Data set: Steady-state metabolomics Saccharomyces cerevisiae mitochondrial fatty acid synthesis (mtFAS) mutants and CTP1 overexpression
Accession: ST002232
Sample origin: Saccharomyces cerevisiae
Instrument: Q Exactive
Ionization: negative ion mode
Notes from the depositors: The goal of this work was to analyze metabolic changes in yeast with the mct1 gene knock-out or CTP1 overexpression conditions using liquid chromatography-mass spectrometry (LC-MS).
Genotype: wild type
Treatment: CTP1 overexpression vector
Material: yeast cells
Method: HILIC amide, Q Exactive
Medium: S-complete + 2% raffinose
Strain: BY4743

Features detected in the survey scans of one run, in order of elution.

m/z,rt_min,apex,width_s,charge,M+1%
182.047,1.42,9.2e6,1,-,-
158.047,1.42,9.1e6,2,-,-
252.100,1.42,9.0e6,1,-,-
147.031,1.42,8.3e6,2,-,-
143.036,1.42,7.3e6,2,-,-
159.031,1.42,7.1e6,2,-,-
170.047,1.42,6.8e6,2,-,-
141.021,1.42,5.5e6,2,-,-
264.100,1.42,5.5e6,1,-,-
117.021,1.42,4.8e6,2,-,-
238.085,1.42,4.7e6,1,-,-
108.021,1.42,4.2e6,2,-,-
146.047,1.42,4.1e6,1,-,-
144.044,1.42,4.0e6,2,-,-
222.078,1.42,3.8e6,2,-,-
278.116,1.42,3.7e6,1,-,-
132.021,1.42,3.6e6,2,-,-
240.100,1.42,3.5e6,1,-,-
144.021,1.42,3.3e6,2,-,-
197.058,1.42,3.3e6,1,-,-
211.074,1.44,8.3e6,2,-,-
252.100,1.44,7.4e6,1,-,-
223.074,1.44,6.8e6,1,-,-
82.030,1.44,4.5e6,1,-,-
238.085,1.44,3.6e6,2,-,-
259.839,1.44,1.1e7,1,-,-
134.895,1.44,7.5e6,1,-,-
82.030,1.45,5.0e6,1,-,-
293.179,1.47,1.9e7,4,1,14
259.839,1.47,1.2e7,1,-,-
279.163,1.47,8.4e6,4,1,14
275.094,1.47,8.3e6,1,-,-
309.174,1.47,8.3e6,3,-,-
365.073,1.47,8.1e6,1,-,-
573.208,1.47,7.6e6,1,-,-
307.195,1.47,6.9e6,5,1,20
85.004,1.47,5.7e6,42,-,-
337.205,1.47,4.7e6,4,1,17
323.190,1.47,4.1e6,4,1,21
179.883,1.47,3.4e6,2,-,-
353.200,1.47,5.1e6,3,1,24
340.203,1.48,6.5e6,5,1,13
120.021,1.48,9.5e6,1,-,-
117.021,1.48,6.4e6,2,-,-
108.021,1.48,5.0e6,1,-,-
81.046,1.48,4.4e6,5,-,-
118.005,1.48,4.2e6,1,-,-
124.015,1.48,3.6e6,3,-,-
82.030,1.48,6.9e6,2,-,-
116.026,1.50,2.0e7,1,-,-
155.037,1.50,1.6e7,1,-,-
146.036,1.50,1.5e7,1,-,-
122.036,1.50,1.4e7,1,-,-
225.089,1.50,1.4e7,1,-,-
89.015,1.50,1.3e7,1,-,-
184.063,1.50,1.2e7,1,-,-
196.063,1.50,1.2e7,1,-,-
169.052,1.50,1.0e7,1,1,9
143.036,1.50,1.0e7,1,-,-
182.047,1.50,9.5e6,1,-,-
119.025,1.50,9.4e6,1,-,-
107.025,1.50,9.1e6,4,-,-
158.047,1.50,9.1e6,1,-,-
161.047,1.50,8.5e6,1,-,-
147.031,1.50,7.3e6,1,-,-
170.047,1.50,7.1e6,1,-,-
214.074,1.50,7.0e6,3,-,-
223.074,1.50,6.7e6,1,-,-
141.021,1.50,5.9e6,1,-,-
108.021,1.50,5.0e6,1,-,-
144.044,1.50,5.0e6,1,-,-
188.058,1.50,4.9e6,1,-,-
199.074,1.50,4.9e6,1,-,-
181.052,1.50,4.6e6,1,-,-
144.021,1.50,4.5e6,1,-,-
264.100,1.50,4.3e6,2,-,-
130.046,1.50,4.2e6,1,-,-
197.058,1.50,4.2e6,1,-,-
132.021,1.50,4.1e6,1,-,-
134.060,1.50,4.0e6,3,-,-
104.026,1.50,3.8e6,1,-,-
146.047,1.50,3.7e6,1,-,-
106.045,1.51,5.8e6,2,-,-
200.058,1.51,4.5e6,2,-,-
111.020,1.51,3.5e6,1,-,-
297.153,1.51,1.8e7,4,1,14
276.111,1.52,3.7e6,4,2,37
653.302,1.53,1.2e7,4,1,41
259.839,1.53,7.3e6,1,-,-
150.031,1.55,3.3e6,5,-,-
116.026,1.56,2.0e7,4,1,7
92.026,1.56,1.5e7,4,-,-
89.015,1.56,1.3e7,4,1,6
155.037,1.56,1.2e7,4,-,-
196.063,1.56,1.1e7,4,1,10
143.036,1.56,8.6e6,4,-,-
147.031,1.56,8.1e6,4,-,-
159.031,1.56,7.3e6,3,-,-
117.021,1.56,6.8e6,4,-,-
130.046,1.56,4.6e6,3,-,-
